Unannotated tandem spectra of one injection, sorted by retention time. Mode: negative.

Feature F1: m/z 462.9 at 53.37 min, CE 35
420.2 <1>; 417.8 <3>; 416.8 <4>; 415.8 <3>; 415.0 <1>; 405.9 <16>; 404.8 <100>; 404.1 <16>; 402.8 <8>; 394.9 <4>; 394.0 <1>; 286.9 <2>; 221.0 <6>; 219.9 <1>; 218.9 <5>; 162.9 <3>; 160.9 <2>

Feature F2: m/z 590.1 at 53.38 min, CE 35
568.8 <4>; 545.5 <4>; 544.8 <11>; 544.1 <9>; 543.4 <7>; 542.5 <12>; 541.8 <11>; 533.1 <20>; 532.0 <69>; 530.9 <4>; 522.8 <100>; 520.8 <17>; 520.0 <13>; 497.8 <5>; 463.0 <13>; 452.6 <4>; 450.8 <3>; 450.0 <11>; 448.9 <74>; 369.5 <3>; 351.9 <3>; 348.0 <3>; 305.1 <6>; 304.1 <54>; 228.3 <3>; 218.9 <4>; 208.1 <12>; 207.1 <51>

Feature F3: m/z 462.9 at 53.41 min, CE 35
443.5 <1>; 418.1 <2>; 417.1 <4>; 415.6 <3>; 405.8 <15>; 404.8 <100>; 404.0 <21>; 402.9 <7>; 394.9 <3>; 325.6 <1>; 286.7 <1>; 220.9 <5>; 219.0 <5>; 163.1 <2>; 160.9 <3>

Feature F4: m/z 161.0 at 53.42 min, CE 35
160.9 <100>; 151.0 <3>; 146.2 <1>; 143.3 <2>; 134.0 <2>; 133.0 <4>; 131.1 <3>; 125.9 <5>; 124.9 <42>; 119.0 <3>; 116.9 <2>; 115.8 <1>; 115.0 <3>; 114.0 <1>; 102.8 <3>; 98.6 <3>; 86.9 <2>; 85.1 <4>; 82.4 <4>; 73.0 <2>

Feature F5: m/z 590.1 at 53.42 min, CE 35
573.0 <5>; 571.9 <4>; 570.9 <5>; 546.0 <8>; 544.9 <21>; 542.7 <15>; 541.9 <20>; 533.9 <4>; 532.9 <31>; 531.9 <69>; 522.8 <82>; 521.9 <8>; 520.7 <22>; 519.8 <7>; 497.0 <6>; 474.1 <4>; 463.0 <9>; 452.8 <5>; 450.0 <15>; 448.9 <100>; 400.0 <5>; 370.1 <17>; 346.7 <8>; 305.1 <12>; 304.1 <95>; 279.0 <4>; 207.0 <49>; 173.0 <4>

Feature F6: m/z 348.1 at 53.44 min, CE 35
321.0 <2>; 313.9 <1>; 305.1 <9>; 304.0 <100>; 291.0 <41>; 281.0 <2>; 280.0 <1>; 278.9 <8>; 208.1 <5>; 207.0 <100>

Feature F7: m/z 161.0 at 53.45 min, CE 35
161.0 <100>; 129.8 <4>; 125.9 <5>; 124.9 <56>; 92.9 <11>; 72.8 <4>

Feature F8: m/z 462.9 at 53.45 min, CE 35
447.1 <1>; 420.1 <2>; 419.0 <1>; 418.1 <2>; 417.1 <4>; 415.8 <2>; 405.8 <16>; 404.8 <100>; 404.0 <17>; 402.8 <2>; 394.7 <6>; 379.8 <1>; 326.7 <1>; 304.1 <1>; 275.0 <1>; 221.0 <6>; 218.9 <7>; 162.8 <3>; 160.9 <2>

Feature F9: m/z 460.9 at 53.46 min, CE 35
442.7 <1>; 431.9 <1>; 416.8 <2>; 415.9 <3>; 415.2 <2>; 413.8 <4>; 403.8 <18>; 402.8 <100>; 392.9 <7>; 392.1 <1>; 348.0 <1>; 324.9 <1>; 319.1 <1>; 304.1 <3>; 218.9 <11>; 207.2 <1>; 160.9 <5>

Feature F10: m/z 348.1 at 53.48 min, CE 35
321.0 <1>; 305.1 <6>; 304.0 <100>; 290.9 <39>; 288.9 <1>; 281.0 <2>; 280.0 <1>; 279.0 <7>; 208.1 <4>; 207.0 <97>

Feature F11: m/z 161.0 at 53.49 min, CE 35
160.9 <100>; 125.9 <4>; 124.9 <48>; 114.3 <3>; 113.1 <4>; 87.0 <4>; 84.9 <3>

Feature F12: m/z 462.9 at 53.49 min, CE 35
445.2 <2>; 443.7 <1>; 418.8 <2>; 417.8 <1>; 416.9 <2>; 415.9 <3>; 405.8 <16>; 404.8 <100>; 404.1 <16>; 402.9 <3>; 394.9 <3>; 393.9 <3>; 221.7 <1>; 220.9 <5>; 218.9 <5>; 162.9 <1>; 160.9 <2>

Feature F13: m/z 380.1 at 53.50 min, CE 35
360.9 <1>; 346.8 <2>; 346.0 <5>; 335.8 <2>; 334.8 <2>; 323.0 <2>; 320.9 <2>; 311.0 <3>; 305.9 <2>; 303.2 <13>; 302.1 <100>; 266.0 <4>; 265.0 <39>; 242.8 <6>

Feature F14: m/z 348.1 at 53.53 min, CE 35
320.9 <1>; 305.0 <5>; 304.0 <100>; 290.8 <35>; 281.0 <3>; 278.8 <6>; 208.1 <4>; 207.0 <93>

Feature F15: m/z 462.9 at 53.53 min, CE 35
445.1 <1>; 431.9 <2>; 419.9 <1>; 417.2 <3>; 415.9 <3>; 405.8 <19>; 404.8 <100>; 404.1 <13>; 403.0 <3>; 394.7 <3>; 393.9 <1>; 372.1 <1>; 220.7 <6>; 219.0 <6>; 163.0 <2>; 161.0 <4>

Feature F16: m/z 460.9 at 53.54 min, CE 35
416.8 <2>; 415.9 <4>; 414.9 <3>; 413.9 <2>; 413.2 <1>; 403.8 <17>; 402.8 <100>; 392.8 <6>; 319.1 <2>; 304.1 <1>; 219.0 <8>; 207.1 <2>; 160.9 <4>

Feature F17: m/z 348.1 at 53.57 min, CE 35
320.8 <2>; 305.0 <6>; 304.0 <100>; 290.9 <38>; 280.9 <1>; 278.9 <7>; 208.1 <5>; 207.0 <100>

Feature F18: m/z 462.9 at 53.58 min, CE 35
445.0 <1>; 420.3 <1>; 416.7 <1>; 415.8 <3>; 405.9 <14>; 404.8 <100>; 404.0 <14>; 403.1 <3>; 394.9 <2>; 394.0 <1>; 286.8 <2>; 220.9 <6>; 218.9 <6>; 163.0 <2>; 161.0 <2>

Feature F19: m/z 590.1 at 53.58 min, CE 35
544.7 <5>; 543.9 <15>; 542.7 <23>; 541.7 <14>; 533.3 <5>; 532.7 <19>; 531.8 <67>; 527.0 <5>; 522.9 <79>; 522.0 <34>; 520.6 <32>; 503.2 <5>; 496.7 <6>; 487.1 <5>; 480.9 <5>; 462.9 <13>; 452.9 <9>; 450.9 <4>; 449.9 <19>; 448.9 <100>; 370.9 <7>; 370.0 <10>; 349.1 <5>; 305.2 <17>; 304.1 <81>; 278.8 <6>; 208.1 <14>; 207.1 <73>

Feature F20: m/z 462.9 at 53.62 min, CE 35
444.0 <1>; 442.9 <1>; 418.7 <1>; 417.0 <2>; 415.8 <2>; 405.8 <15>; 404.8 <100>; 403.9 <12>; 403.0 <2>; 394.9 <3>; 326.9 <1>; 286.8 <1>; 221.0 <5>; 220.0 <1>; 218.9 <7>; 163.1 <2>; 161.0 <4>

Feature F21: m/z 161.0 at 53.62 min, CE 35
160.9 <100>; 141.9 <2>; 133.1 <3>; 130.9 <2>; 126.0 <2>; 125.1 <18>; 121.0 <3>; 118.8 <2>; 115.8 <8>; 102.9 <3>; 92.9 <4>; 84.9 <1>; 73.1 <3>

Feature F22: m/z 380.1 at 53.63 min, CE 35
346.0 <3>; 336.9 <1>; 335.9 <2>; 335.1 <2>; 322.9 <3>; 320.9 <2>; 310.9 <4>; 305.9 <2>; 303.2 <18>; 302.1 <100>; 266.0 <4>; 265.0 <42>; 242.7 <4>; 158.0 <2>

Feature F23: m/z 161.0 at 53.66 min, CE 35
161.0 <100>; 144.0 <2>; 143.3 <2>; 131.1 <7>; 126.1 <2>; 124.9 <53>; 117.1 <2>; 115.9 <5>; 85.2 <2>; 79.8 <3>

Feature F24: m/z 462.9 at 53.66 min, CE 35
443.2 <1>; 420.0 <1>; 417.8 <1>; 416.9 <2>; 415.8 <4>; 405.8 <15>; 404.8 <100>; 404.1 <16>; 403.1 <3>; 394.8 <3>; 372.1 <1>; 286.8 <2>; 220.9 <5>; 218.9 <4>; 163.0 <1>; 161.0 <3>

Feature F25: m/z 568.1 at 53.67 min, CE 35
535.0 <2>; 524.8 <4>; 523.0 <3>; 521.9 <8>; 521.0 <4>; 520.3 <3>; 510.8 <2>; 509.3 <5>; 508.5 <9>; 506.2 <3>; 501.2 <3>; 500.6 <15>; 499.9 <6>; 498.9 <8>; 498.1 <6>; 482.8 <3>; 432.8 <9>; 431.8 <2>; 431.0 <3>; 416.9 <4>; 406.0 <3>; 348.9 <5>; 347.9 <100>; 324.9 <4>; 322.8 <6>; 304.2 <10>; 219.0 <4>; 207.0 <22>

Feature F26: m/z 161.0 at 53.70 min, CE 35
161.0 <100>; 146.0 <3>; 142.9 <6>; 131.8 <2>; 131.0 <6>; 129.9 <6>; 126.8 <5>; 124.9 <48>; 101.0 <6>; 70.9 <3>

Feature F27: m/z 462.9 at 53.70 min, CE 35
447.2 <1>; 418.8 <1>; 417.9 <1>; 416.9 <3>; 415.8 <4>; 405.9 <13>; 404.8 <100>; 404.0 <17>; 402.8 <2>; 394.7 <4>; 220.9 <3>; 220.2 <2>; 218.9 <7>; 162.8 <2>; 161.0 <3>

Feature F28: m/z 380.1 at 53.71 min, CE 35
346.3 <3>; 345.4 <3>; 336.0 <2>; 335.0 <1>; 322.9 <2>; 320.9 <2>; 310.7 <5>; 306.1 <2>; 303.1 <17>; 302.0 <100>; 266.0 <4>; 265.0 <36>; 243.0 <3>

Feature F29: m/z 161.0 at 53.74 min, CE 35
161.0 <100>; 142.9 <3>; 131.1 <10>; 126.8 <8>; 124.9 <69>; 116.7 <2>

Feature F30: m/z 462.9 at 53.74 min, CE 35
417.7 <2>; 416.9 <1>; 415.7 <4>; 405.8 <15>; 404.7 <100>; 403.8 <13>; 403.0 <2>; 395.8 <2>; 394.8 <3>; 326.8 <1>; 286.9 <2>; 221.0 <7>; 220.0 <2>; 218.9 <6>; 163.0 <2>; 162.0 <1>; 161.0 <4>

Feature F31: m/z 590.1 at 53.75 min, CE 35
572.3 <6>; 570.6 <8>; 560.5 <6>; 545.8 <6>; 544.9 <20>; 543.7 <11>; 542.8 <31>; 541.9 <25>; 533.0 <34>; 531.8 <80>; 522.8 <100>; 521.9 <10>; 520.8 <38>; 519.9 <22>; 507.0 <5>; 497.0 <10>; 462.9 <15>; 460.8 <5>; 452.8 <7>; 449.9 <24>; 448.9 <88>; 400.3 <5>; 370.1 <12>; 305.1 <9>; 304.0 <74>; 276.9 <5>; 208.1 <6>; 207.1 <74>

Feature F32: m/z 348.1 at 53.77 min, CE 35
320.8 <1>; 305.1 <6>; 304.0 <100>; 290.8 <37>; 278.8 <6>; 208.1 <3>; 207.0 <94>

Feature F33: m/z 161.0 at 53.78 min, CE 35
161.0 <100>; 133.0 <4>; 127.2 <6>; 125.0 <52>; 117.0 <4>; 115.9 <6>; 112.8 <1>; 85.9 <4>; 72.9 <1>

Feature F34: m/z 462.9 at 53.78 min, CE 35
447.2 <1>; 444.6 <1>; 418.9 <2>; 417.0 <3>; 416.0 <4>; 405.9 <12>; 404.8 <100>; 403.8 <10>; 403.0 <4>; 395.7 <2>; 394.9 <4>; 372.0 <1>; 327.2 <1>; 220.9 <4>; 220.2 <3>; 219.0 <5>; 162.9 <2>; 161.0 <1>

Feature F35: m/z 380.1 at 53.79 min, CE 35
361.1 <1>; 346.0 <3>; 335.0 <2>; 320.8 <1>; 312.8 <1>; 312.0 <2>; 310.9 <3>; 306.0 <2>; 303.1 <20>; 302.0 <100>; 266.0 <6>; 265.0 <34>; 242.9 <3>

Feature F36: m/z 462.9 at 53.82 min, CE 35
445.3 <1>; 420.0 <3>; 418.8 <2>; 417.8 <3>; 416.9 <2>; 416.0 <3>; 405.8 <18>; 404.8 <100>; 404.0 <17>; 402.8 <3>; 395.0 <3>; 394.3 <1>; 371.8 <1>; 328.0 <1>; 286.9 <2>; 221.8 <2>; 220.9 <7>; 219.9 <1>; 218.8 <4>; 163.0 <2>; 160.9 <3>

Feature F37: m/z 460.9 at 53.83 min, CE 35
446.8 <1>; 443.0 <1>; 415.8 <5>; 415.1 <3>; 413.7 <6>; 403.9 <20>; 402.8 <100>; 393.0 <5>; 324.8 <1>; 318.8 <2>; 304.1 <2>; 276.8 <1>; 219.9 <1>; 218.9 <11>; 160.9 <4>

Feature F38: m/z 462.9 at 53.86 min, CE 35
445.1 <2>; 417.7 <2>; 417.0 <3>; 415.8 <3>; 405.9 <14>; 404.8 <100>; 403.9 <13>; 402.9 <3>; 394.7 <4>; 372.1 <1>; 342.3 <1>; 286.9 <1>; 221.0 <2>; 219.9 <2>; 218.9 <4>; 163.0 <2>; 161.0 <2>

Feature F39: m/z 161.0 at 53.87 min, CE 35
161.0 <100>; 130.9 <2>; 125.8 <1>; 124.9 <64>; 117.0 <7>; 85.0 <2>; 72.8 <3>

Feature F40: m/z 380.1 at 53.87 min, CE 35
361.9 <1>; 347.0 <1>; 346.1 <3>; 345.4 <1>; 336.8 <2>; 335.8 <2>; 334.7 <3>; 333.1 <1>; 322.8 <3>; 320.9 <3>; 310.8 <5>; 306.0 <3>; 303.1 <18>; 302.1 <100>; 266.1 <7>; 265.0 <40>; 242.8 <4>; 158.0 <1>

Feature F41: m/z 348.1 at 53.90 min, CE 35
321.0 <1>; 305.1 <6>; 304.0 <100>; 290.9 <38>; 280.9 <2>; 278.9 <6>; 208.1 <5>; 207.0 <94>

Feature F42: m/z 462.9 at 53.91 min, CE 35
443.1 <2>; 419.8 <2>; 417.8 <1>; 417.0 <3>; 415.9 <5>; 405.9 <20>; 404.8 <100>; 404.1 <26>; 402.9 <3>; 395.8 <1>; 394.9 <3>; 394.1 <1>; 372.0 <1>; 348.9 <1>; 221.0 <6>; 220.0 <1>; 218.9 <6>; 163.0 <2>; 160.9 <3>

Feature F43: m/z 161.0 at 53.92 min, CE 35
160.9 <100>; 127.2 <3>; 126.1 <3>; 125.0 <42>; 118.0 <2>; 101.0 <2>; 96.9 <4>; 85.1 <3>

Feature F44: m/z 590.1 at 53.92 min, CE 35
571.1 <4>; 546.0 <5>; 544.8 <12>; 543.8 <16>; 542.9 <20>; 541.8 <15>; 533.0 <17>; 531.9 <71>; 522.8 <100>; 522.1 <17>; 520.8 <23>; 520.1 <21>; 510.0 <11>; 505.0 <5>; 463.0 <7>; 453.6 <8>; 452.7 <8>; 449.8 <13>; 448.9 <70>; 419.0 <5>; 371.1 <9>; 370.1 <20>; 347.9 <12>; 305.0 <10>; 304.1 <88>; 218.9 <5>; 208.1 <8>; 207.1 <49>

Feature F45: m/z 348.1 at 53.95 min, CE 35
320.9 <1>; 305.0 <9>; 304.0 <100>; 290.8 <41>; 280.8 <3>; 278.8 <7>; 208.0 <6>; 207.0 <98>

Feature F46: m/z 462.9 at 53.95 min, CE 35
444.0 <1>; 417.8 <1>; 417.0 <1>; 415.9 <2>; 405.7 <13>; 404.8 <100>; 403.9 <19>; 403.1 <2>; 395.0 <4>; 394.2 <2>; 286.8 <1>; 221.0 <5>; 219.0 <5>; 163.1 <2>; 160.9 <2>

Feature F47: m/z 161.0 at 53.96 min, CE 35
161.0 <100>; 127.9 <3>; 125.0 <46>; 117.1 <1>; 102.8 <2>; 100.8 <1>; 87.0 <2>; 70.9 <2>

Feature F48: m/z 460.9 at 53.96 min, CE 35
416.8 <2>; 415.8 <4>; 415.0 <4>; 413.8 <4>; 403.9 <15>; 402.8 <100>; 392.9 <6>; 372.0 <1>; 304.1 <2>; 218.9 <11>; 161.0 <6>

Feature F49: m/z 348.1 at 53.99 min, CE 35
320.9 <1>; 305.0 <7>; 304.0 <100>; 290.8 <38>; 281.0 <2>; 278.9 <7>; 208.1 <6>; 207.0 <98>

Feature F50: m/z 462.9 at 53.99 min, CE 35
445.6 <1>; 418.6 <1>; 416.9 <3>; 415.9 <2>; 405.9 <14>; 404.8 <100>; 403.9 <11>; 402.9 <2>; 395.0 <3>; 372.0 <1>; 286.8 <1>; 220.9 <3>; 218.9 <6>; 163.1 <2>; 161.0 <2>

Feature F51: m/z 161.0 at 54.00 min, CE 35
161.0 <100>; 143.2 <2>; 131.0 <2>; 126.9 <3>; 125.8 <1>; 125.0 <54>; 113.8 <3>; 70.8 <2>; 61.9 <1>
